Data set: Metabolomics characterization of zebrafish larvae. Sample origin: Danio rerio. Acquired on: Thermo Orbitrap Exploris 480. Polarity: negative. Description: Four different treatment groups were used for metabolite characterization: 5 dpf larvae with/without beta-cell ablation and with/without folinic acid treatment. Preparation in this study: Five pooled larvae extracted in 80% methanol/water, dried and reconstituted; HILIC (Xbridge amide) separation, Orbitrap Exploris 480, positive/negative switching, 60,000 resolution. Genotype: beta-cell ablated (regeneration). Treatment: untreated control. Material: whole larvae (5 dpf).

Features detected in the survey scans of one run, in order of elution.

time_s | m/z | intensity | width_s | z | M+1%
373 | 282.084 | 1.7e5 | 4 | - | -
373 | 187.073 | 1.6e5 | 5 | - | -
373 | 198.034 | 1.5e5 | 6 | - | -
373 | 290.034 | 1.5e5 | 3 | - | -
373 | 154.044 | 1.5e5 | 4 | - | -
373 | 130.051 | 1.5e5 | 4 | - | -
373 | 159.030 | 1.4e5 | 5 | - | -
373 | 362.084 | 1.2e5 | 5 | - | -
373 | 538.116 | 9.8e4 | 3 | - | -
373 | 214.029 | 8.9e4 | 5 | - | -
373 | 288.098 | 8.0e4 | 3 | - | -
373 | 481.748 | 7.9e4 | 13 | - | -
373 | 267.074 | 6.8e4 | 5 | - | -
373 | 144.067 | 6.7e4 | 4 | - | -
373 | 162.023 | 6.5e4 | 14 | - | -
373 | 320.099 | 6.0e4 | 5 | - | -
373 | 414.077 | 5.9e4 | 3 | - | -
373 | 170.991 | 5.9e4 | 3 | - | -
373 | 134.008 | 5.8e4 | 7 | - | -
373 | 442.139 | 5.5e4 | 3 | - | -
373 | 112.015 | 5.4e4 | 13 | - | -
373 | 302.136 | 4.8e4 | 3 | - | -
374 | 183.029 | 5.6e5 | 4 | - | -
374 | 305.045 | 4.6e5 | 4 | - | -
374 | 145.014 | 4.1e5 | 5 | - | -
374 | 102.020 | 3.2e5 | 5 | - | -
374 | 75.009 | 3.2e5 | 4 | - | -
374 | 215.104 | 3.0e5 | 4 | - | -
374 | 116.035 | 3.0e5 | 5 | - | -
374 | 168.981 | 2.7e5 | 4 | - | -
374 | 529.129 | 2.6e5 | 3 | 1 | 21
374 | 96.020 | 2.4e5 | 5 | - | -
374 | 171.030 | 2.3e5 | 5 | - | -
374 | 278.071 | 2.3e5 | 7 | - | -
374 | 538.202 | 2.3e5 | 3 | - | -
374 | 137.036 | 2.1e5 | 4 | - | -
374 | 316.069 | 1.9e5 | 4 | - | -
374 | 211.001 | 1.9e5 | 3 | - | -
374 | 216.018 | 1.8e5 | 3 | - | -
374 | 154.966 | 1.7e5 | 3 | - | -
374 | 77.016 | 1.5e5 | 5 | - | -
374 | 391.139 | 1.2e5 | 5 | - | -
374 | 209.012 | 1.1e5 | 5 | - | -
374 | 370.120 | 1.1e5 | 7 | - | -
374 | 142.051 | 1.1e5 | 4 | - | -
374 | 225.088 | 1.1e5 | 4 | - | -
374 | 250.019 | 1.0e5 | 4 | - | -
374 | 455.131 | 1.0e5 | 4 | - | -
374 | 293.081 | 1.0e5 | 4 | - | -
374 | 144.006 | 9.4e4 | 4 | - | -
374 | 176.056 | 8.0e4 | 6 | - | -
374 | 96.960 | 6.9e4 | 5 | - | -
374 | 154.062 | 6.2e4 | 9 | - | -
374 | 304.138 | 5.5e4 | 4 | - | -
374 | 198.992 | 5.1e4 | 3 | - | -
375 | 95.025 | 3.4e5 | 19 | - | -
375 | 387.053 | 3.2e5 | 4 | - | -
375 | 165.005 | 2.3e5 | 5 | - | -
375 | 365.071 | 1.9e5 | 3 | - | -
375 | 179.056 | 1.7e5 | 6 | - | -
375 | 300.193 | 1.7e5 | 5 | - | -
375 | 171.041 | 9.9e4 | 3 | - | -
375 | 163.025 | 9.2e4 | 7 | - | -
375 | 544.128 | 8.3e4 | 3 | - | -
375 | 169.014 | 6.6e4 | 5 | - | -
375 | 149.068 | 6.5e4 | 3 | - | -
375 | 162.893 | 6.3e4 | 10 | - | -
375 | 144.030 | 6.3e4 | 6 | - | -
375 | 158.939 | 5.1e4 | 28 | - | -
375 | 85.030 | 3.7e5 | 9 | - | -
375 | 111.009 | 3.0e5 | 8 | - | -
375 | 217.083 | 3.0e5 | 5 | - | -
375 | 297.090 | 2.5e5 | 4 | - | -
375 | 167.061 | 1.6e5 | 5 | - | -
375 | 481.247 | 1.3e5 | 16 | - | -
375 | 194.049 | 1.3e5 | 3 | - | -
375 | 134.036 | 1.3e5 | 6 | - | -
375 | 340.224 | 1.1e5 | 5 | - | -
375 | 192.052 | 9.8e4 | 4 | - | -
375 | 189.040 | 9.8e4 | 4 | - | -
375 | 265.119 | 8.4e4 | 4 | - | -
375 | 302.212 | 8.1e4 | 6 | - | -
375 | 414.236 | 7.8e4 | 3 | - | -
375 | 318.062 | 7.4e4 | 5 | - | -
375 | 255.089 | 6.8e4 | 6 | - | -
375 | 196.073 | 6.2e4 | 4 | - | -
375 | 446.097 | 6.2e4 | 3 | - | -
375 | 762.944 | 6.0e4 | 4 | - | -
375 | 494.254 | 5.6e4 | 16 | 2 | 79
375 | 151.056 | 5.1e4 | 3 | - | -
376 | 259.013 | 4.1e5 | 7 | - | -
376 | 199.038 | 3.8e5 | 5 | - | -
376 | 261.029 | 2.6e5 | 4 | - | -
376 | 178.026 | 2.1e5 | 6 | - | -
376 | 247.112 | 2.0e5 | 3 | - | -
376 | 279.135 | 1.9e5 | 3 | - | -
376 | 221.093 | 1.8e5 | 4 | - | -
376 | 180.082 | 1.4e5 | 7 | - | -
376 | 119.026 | 1.3e5 | 3 | - | -
376 | 474.236 | 1.2e5 | 3 | - | -
376 | 199.073 | 1.0e5 | 5 | - | -
376 | 108.029 | 9.6e4 | 11 | - | -
376 | 588.143 | 9.2e4 | 5 | - | -
376 | 482.254 | 8.9e4 | 16 | - | -
376 | 74.025 | 8.9e4 | 5 | - | -
376 | 234.124 | 8.8e4 | 3 | - | -
376 | 286.177 | 8.6e4 | 5 | - | -
376 | 166.013 | 8.3e4 | 3 | - | -
376 | 245.971 | 7.9e4 | 4 | - | -
376 | 314.209 | 7.5e4 | 4 | - | -
376 | 406.107 | 6.8e4 | 17 | - | -
376 | 242.078 | 6.5e4 | 7 | - | -
376 | 429.091 | 6.2e4 | 3 | - | -
376 | 775.952 | 6.0e4 | 5 | - | -
376 | 418.137 | 5.7e4 | 15 | - | -
377 | 244.015 | 4.4e5 | 4 | - | -
377 | 343.123 | 4.0e5 | 4 | - | -
377 | 373.078 | 3.4e5 | 16 | 1 | 17
377 | 251.104 | 1.8e5 | 5 | 1 | 17
377 | 250.058 | 1.5e5 | 5 | - | -
377 | 317.126 | 1.4e5 | 4 | - | -
377 | 326.054 | 1.0e5 | 4 | - | -
377 | 330.204 | 1.0e5 | 5 | - | -
377 | 394.103 | 9.1e4 | 3 | - | -
377 | 342.120 | 8.0e4 | 4 | - | -
377 | 350.109 | 7.7e4 | 3 | - | -
377 | 338.073 | 5.9e4 | 4 | - | -
377 | 149.046 | 5.5e4 | 13 | - | -
377 | 215.140 | 2.5e5 | 3 | - | -
377 | 385.246 | 2.2e5 | 4 | - | -
377 | 180.053 | 1.9e5 | 11 | - | -
377 | 316.188 | 1.1e5 | 4 | - | -
377 | 160.043 | 1.0e5 | 5 | - | -
377 | 735.414 | 7.8e4 | 3 | - | -
377 | 299.057 | 6.9e4 | 4 | - | -
377 | 174.947 | 5.2e4 | 17 | - | -
378 | 720.897 | 4.5e5 | 4 | 2 | 79
378 | 227.961 | 3.0e5 | 5 | - | -
378 | 96.970 | 2.4e5 | 44 | - | -
378 | 134.049 | 2.0e5 | 4 | - | -
378 | 195.061 | 1.6e5 | 5 | - | -
378 | 292.130 | 1.1e5 | 4 | - | -
378 | 177.050 | 1.1e5 | 5 | - | -
378 | 257.078 | 8.6e4 | 3 | - | -
378 | 227.168 | 7.3e4 | 3 | - | -
378 | 602.175 | 6.0e4 | 5 | - | -
378 | 132.030 | 6.0e4 | 6 | - | -
379 | 242.034 | 4.5e5 | 5 | - | -
379 | 272.057 | 1.6e5 | 5 | - | -
379 | 728.894 | 1.5e5 | 3 | 2 | 78
379 | 320.062 | 1.1e5 | 5 | - | -
379 | 344.040 | 9.5e4 | 10 | - | -
379 | 431.134 | 6.0e4 | 3 | - | -
379 | 432.117 | 6.0e4 | 4 | - | -
379 | 326.208 | 5.1e4 | 7 | - | -
379 | 202.029 | 5.3e5 | 4 | - | -
379 | 272.162 | 4.9e5 | 4 | 1 | 15
379 | 405.104 | 3.4e5 | 16 | - | -
379 | 161.046 | 2.5e5 | 18 | 1 | 11
379 | 210.104 | 1.3e5 | 3 | - | -
379 | 388.091 | 9.8e4 | 5 | - | -
379 | 308.138 | 9.7e4 | 3 | - | -
379 | 256.109 | 7.1e4 | 3 | - | -
379 | 290.115 | 6.9e4 | 5 | - | -
379 | 200.023 | 6.5e4 | 4 | - | -
379 | 253.110 | 5.0e4 | 7 | - | -
379 | 400.090 | 4.8e4 | 5 | - | -
380 | 247.094 | 3.4e5 | 5 | - | -
380 | 252.074 | 2.5e5 | 10 | - | -
380 | 387.135 | 2.3e5 | 5 | 1 | 23
380 | 287.052 | 1.6e5 | 5 | - | -
380 | 229.083 | 9.1e4 | 4 | - | -
380 | 887.952 | 9.1e4 | 10 | 2 | 98
380 | 173.005 | 6.5e4 | 10 | - | -
380 | 249.091 | 5.8e4 | 3 | - | -
380 | 117.929 | 4.9e4 | 34 | - | -
381 | 103.022 | 3.5e5 | 5 | - | -
381 | 206.094 | 9.8e4 | 8 | - | -
381 | 115.004 | 8.8e4 | 37 | - | -
381 | 401.183 | 8.3e4 | 3 | - | -
381 | 278.115 | 7.5e4 | 5 | - | -
381 | 304.034 | 8.9e4 | 14 | - | -
382 | 93.009 | 5.1e5 | 4 | - | -
382 | 260.104 | 4.0e5 | 4 | 1 | 15
382 | 305.081 | 2.3e5 | 7 | 1 | 18
382 | 887.450 | 1.1e5 | 7 | 1 | 85
382 | 281.114 | 6.0e4 | 5 | - | -
383 | 119.026 | 4.5e5 | 11 | - | -
383 | 103.022 | 4.2e5 | 6 | - | -
383 | 339.075 | 1.7e5 | 14 | - | -
383 | 264.051 | 1.3e5 | 10 | - | -
383 | 136.892 | 1.3e5 | 18 | - | -
383 | 178.991 | 1.0e5 | 11 | - | -
383 | 271.023 | 9.7e4 | 14 | - | -
383 | 75.036 | 9.4e4 | 9 | - | -
383 | 219.955 | 9.4e4 | 10 | - | -
383 | 197.022 | 7.5e4 | 5 | - | -
383 | 527.144 | 7.1e4 | 10 | - | -
383 | 202.066 | 6.7e4 | 21 | - | -
383 | 251.082 | 5.3e4 | 29 | - | -
